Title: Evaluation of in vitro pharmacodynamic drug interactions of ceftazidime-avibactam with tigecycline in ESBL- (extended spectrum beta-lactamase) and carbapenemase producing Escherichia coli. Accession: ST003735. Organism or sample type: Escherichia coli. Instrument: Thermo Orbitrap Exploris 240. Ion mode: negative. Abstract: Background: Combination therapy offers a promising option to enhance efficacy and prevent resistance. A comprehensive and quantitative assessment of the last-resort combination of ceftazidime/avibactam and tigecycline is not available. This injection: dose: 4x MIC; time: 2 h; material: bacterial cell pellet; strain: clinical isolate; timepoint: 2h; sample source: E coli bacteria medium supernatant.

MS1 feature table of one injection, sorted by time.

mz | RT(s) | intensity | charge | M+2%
60.0173 | 1 | 2.2e6 | - | -
136.8633 | 2 | 7.2e4 | - | -
68.0142 | 6 | 5.2e5 | - | -
119.0365 | 6 | 7.4e4 | - | -
83.0251 | 7 | 2.2e6 | - | -
109.0408 | 8 | 1.8e6 | - | -
107.0364 | 8 | 1.6e6 | - | -
145.0521 | 8 | 1.4e6 | 1 | -
130.0412 | 8 | 8.2e5 | 1 | -
68.0143 | 8 | 7.3e5 | - | -
131.0365 | 8 | 7.0e5 | - | -
133.0521 | 8 | 6.9e5 | - | -
148.0518 | 8 | 4.8e5 | - | -
147.0678 | 8 | 4.3e5 | 1 | -
144.0569 | 8 | 3.2e5 | - | -
90.0098 | 8 | 3.0e5 | - | -
96.0568 | 8 | 2.7e5 | - | -
116.0256 | 8 | 2.5e5 | - | -
104.0256 | 8 | 2.5e5 | - | -
146.0726 | 8 | 2.2e5 | - | -
93.0095 | 8 | 1.0e5 | - | -
135.0565 | 8 | 9.4e4 | - | -
117.0208 | 8 | 8.3e4 | - | -
89.0146 | 8 | 8.2e4 | - | -
146.0362 | 8 | 7.5e4 | - | -
125.0551 | 8 | 6.4e4 | - | -
61.0182 | 9 | 2.1e6 | - | -
136.8634 | 9 | 6.6e4 | - | -
83.0251 | 11 | 2.0e6 | - | -
171.8321 | 11 | 1.6e5 | - | -
264.1005 | 13 | 8.6e4 | - | -
66.0098 | 14 | 3.9e5 | - | -
117.0208 | 14 | 7.8e4 | - | -
154.9427 | 14 | 6.3e4 | - | -
121.0296 | 14 | 8.2e4 | - | -
145.0521 | 17 | 7.5e5 | - | -
124.0518 | 17 | 6.9e5 | - | -
68.0142 | 17 | 5.8e5 | - | -
131.0364 | 17 | 3.6e5 | - | -
65.0145 | 18 | 1.8e6 | - | -
136.8633 | 18 | 6.7e4 | - | -
73.0292 | 19 | 8.2e4 | - | -
61.0181 | 20 | 2.1e6 | - | -
114.9364 | 20 | 2.2e5 | - | -
116.9346 | 20 | 8.8e4 | - | -
278.1160 | 20 | 6.9e4 | - | -
222.0787 | 20 | 6.5e4 | - | -
83.0251 | 21 | 2.3e6 | - | -
131.0365 | 21 | 3.5e5 | - | -
213.0896 | 23 | 3.6e5 | - | -
225.0896 | 23 | 2.9e5 | - | -
210.0787 | 23 | 2.4e5 | - | -
237.0896 | 23 | 2.2e5 | - | -
185.0835 | 23 | 2.0e5 | - | -
239.1053 | 23 | 1.5e5 | - | -
252.1005 | 23 | 1.4e5 | - | -
196.0631 | 23 | 1.3e5 | - | -
169.0522 | 23 | 1.2e5 | - | -
227.1053 | 23 | 1.2e5 | - | -
224.0943 | 23 | 1.2e5 | - | -
251.1053 | 23 | 1.1e5 | - | -
121.0296 | 23 | 1.0e5 | - | -
264.1004 | 23 | 8.3e4 | - | -
266.1161 | 23 | 7.8e4 | - | -
170.0726 | 23 | 7.0e4 | - | -
226.0736 | 23 | 5.9e4 | - | -
238.0849 | 23 | 5.7e4 | - | -
167.8369 | 24 | 4.8e5 | - | -
83.0251 | 26 | 2.3e6 | - | -
90.0098 | 26 | 2.0e5 | - | -
65.0146 | 28 | 1.9e6 | - | -
136.8633 | 30 | 7.9e4 | - | -
251.1051 | 31 | 6.9e4 | - | -
83.0251 | 31 | 1.3e6 | - | -
269.1158 | 32 | 6.5e4 | - | -
170.0726 | 32 | 5.8e4 | - | -
65.0146 | 33 | 2.0e6 | - | -
101.0609 | 33 | 7.0e5 | - | -
160.0630 | 33 | 7.4e4 | - | -
61.0181 | 34 | 2.1e6 | - | -
145.0521 | 36 | 8.6e5 | 1 | -
124.0517 | 36 | 7.1e5 | - | -
92.0255 | 36 | 7.1e5 | - | -
132.0568 | 36 | 6.9e5 | - | -
68.0142 | 36 | 6.0e5 | - | -
130.0412 | 36 | 5.5e5 | 1 | -
131.0364 | 36 | 5.2e5 | - | -
118.0412 | 36 | 5.1e5 | 1 | -
133.0521 | 36 | 5.1e5 | - | -
90.0098 | 36 | 4.0e5 | - | -
66.0098 | 36 | 3.6e5 | - | -
105.0459 | 36 | 3.3e5 | - | -
134.0361 | 36 | 2.8e5 | - | -
122.0361 | 36 | 2.6e5 | - | -
104.0255 | 36 | 2.2e5 | - | -
116.0255 | 36 | 2.1e5 | - | -
96.0568 | 36 | 1.7e5 | - | -
108.0204 | 36 | 1.6e5 | - | -
108.0568 | 36 | 1.6e5 | - | -
99.0201 | 36 | 1.4e5 | - | -
146.0725 | 36 | 1.4e5 | - | -
137.0357 | 36 | 1.1e5 | - | -
84.0285 | 36 | 1.0e5 | - | -
117.0208 | 36 | 9.5e4 | - | -
89.0145 | 36 | 9.3e4 | - | -
158.0473 | 36 | 8.5e4 | - | -
155.0365 | 36 | 7.3e4 | - | -
146.0361 | 36 | 6.8e4 | - | -
136.8633 | 36 | 7.6e4 | - | -
171.8320 | 38 | 2.0e5 | - | -
167.8369 | 39 | 6.1e5 | - | -
542.2913 | 39 | 2.1e5 | - | -
61.0181 | 39 | 2.3e6 | - | -
485.0689 | 39 | 6.6e5 | - | -
85.0295 | 39 | 5.1e5 | - | -
251.0593 | 39 | 2.9e5 | - | -
654.5785 | 40 | 1.9e6 | 1 | -
94.9807 | 40 | 4.4e5 | - | -
667.5454 | 41 | 2.3e6 | 1 | -
606.5577 | 41 | 2.3e6 | 1 | -
66.2835 | 41 | 2.0e6 | - | -
578.5265 | 41 | 1.8e6 | 1 | -
715.5454 | 41 | 1.6e6 | - | -
72.4012 | 41 | 1.4e6 | - | -
716.5493 | 41 | 1.3e6 | - | -
637.5520 | 41 | 1.1e6 | 1 | 47
725.5507 | 41 | 1.1e6 | - | -
473.4003 | 41 | 1.1e6 | - | -
697.5560 | 41 | 9.1e5 | - | -
591.5844 | 41 | 8.9e5 | - | -
485.4577 | 41 | 8.1e5 | - | -
625.5046 | 41 | 7.8e5 | - | -
525.4524 | 41 | 7.6e5 | - | -
634.5884 | 41 | 7.5e5 | - | -
527.5045 | 41 | 7.3e5 | - | -
452.3749 | 41 | 7.1e5 | - | -
525.4887 | 41 | 6.6e5 | - | -
629.5561 | 41 | 6.4e5 | - | -
569.4726 | 41 | 5.9e5 | - | -
665.5832 | 41 | 5.6e5 | - | -
553.4954 | 41 | 5.1e5 | - | -
653.5355 | 41 | 4.6e5 | - | -
569.5511 | 41 | 4.4e5 | - | -
72.5127 | 41 | 4.1e5 | - | -
155.8950 | 41 | 3.9e5 | - | -
543.4993 | 41 | 3.8e5 | - | -
575.5770 | 41 | 2.4e6 | 1 | -
223.1341 | 41 | 2.0e6 | - | -
485.4213 | 41 | 1.9e6 | - | -
471.4421 | 41 | 1.7e6 | 1 | -
539.4792 | 41 | 1.6e6 | 1 | 43
351.2333 | 41 | 1.6e6 | - | -
477.4677 | 41 | 1.5e6 | 1 | -
338.3067 | 41 | 1.3e6 | - | -
513.4888 | 41 | 1.2e6 | - | -
443.4109 | 41 | 1.1e6 | - | -
555.5358 | 41 | 1.1e6 | 1 | -
617.6238 | 41 | 1.0e6 | - | -
527.4682 | 41 | 1.0e6 | - | -
399.3486 | 41 | 9.9e5 | - | -
445.3902 | 41 | 9.8e5 | - | -
442.3905 | 41 | 9.7e5 | - | -
328.2861 | 41 | 9.5e5 | - | -
443.2477 | 41 | 9.4e5 | - | -
384.3489 | 41 | 9.4e5 | - | -
547.5461 | 41 | 9.4e5 | - | -
479.4836 | 41 | 9.2e5 | - | -
459.4057 | 41 | 8.9e5 | - | -
519.5146 | 41 | 8.9e5 | - | -
501.4160 | 41 | 8.3e5 | - | -
487.4368 | 41 | 7.7e5 | - | -
107.0364 | 41 | 7.6e5 | - | -
412.3800 | 41 | 7.5e5 | - | -
513.4529 | 41 | 7.2e5 | - | -
555.4991 | 41 | 7.2e5 | - | -
511.4480 | 41 | 7.1e5 | - | -
511.4735 | 41 | 6.6e5 | - | -
490.2811 | 41 | 6.5e5 | - | -
483.4422 | 41 | 6.1e5 | - | -
388.3075 | 41 | 6.1e5 | - | -
499.4733 | 41 | 6.0e5 | - | -
367.2648 | 41 | 5.9e5 | - | -
370.3333 | 41 | 5.9e5 | - | -
521.5303 | 41 | 5.8e5 | - | -
455.3744 | 41 | 5.7e5 | - | -
380.3541 | 41 | 5.7e5 | - | -
597.5819 | 41 | 5.7e5 | - | -
621.5573 | 41 | 5.5e5 | - | -
639.5676 | 41 | 5.2e5 | - | -
639.5202 | 41 | 5.2e5 | - | -
553.5204 | 41 | 5.1e5 | - | -
461.3644 | 41 | 5.1e5 | - | -
541.4476 | 41 | 4.9e5 | - | -
467.4106 | 41 | 4.8e5 | - | -
119.0171 | 41 | 4.7e5 | - | -
439.3431 | 41 | 4.4e5 | - | -
469.3901 | 41 | 4.3e5 | - | -
407.2955 | 41 | 4.0e5 | - | -
599.4891 | 41 | 3.7e5 | - | -
583.4942 | 41 | 3.6e5 | - | -
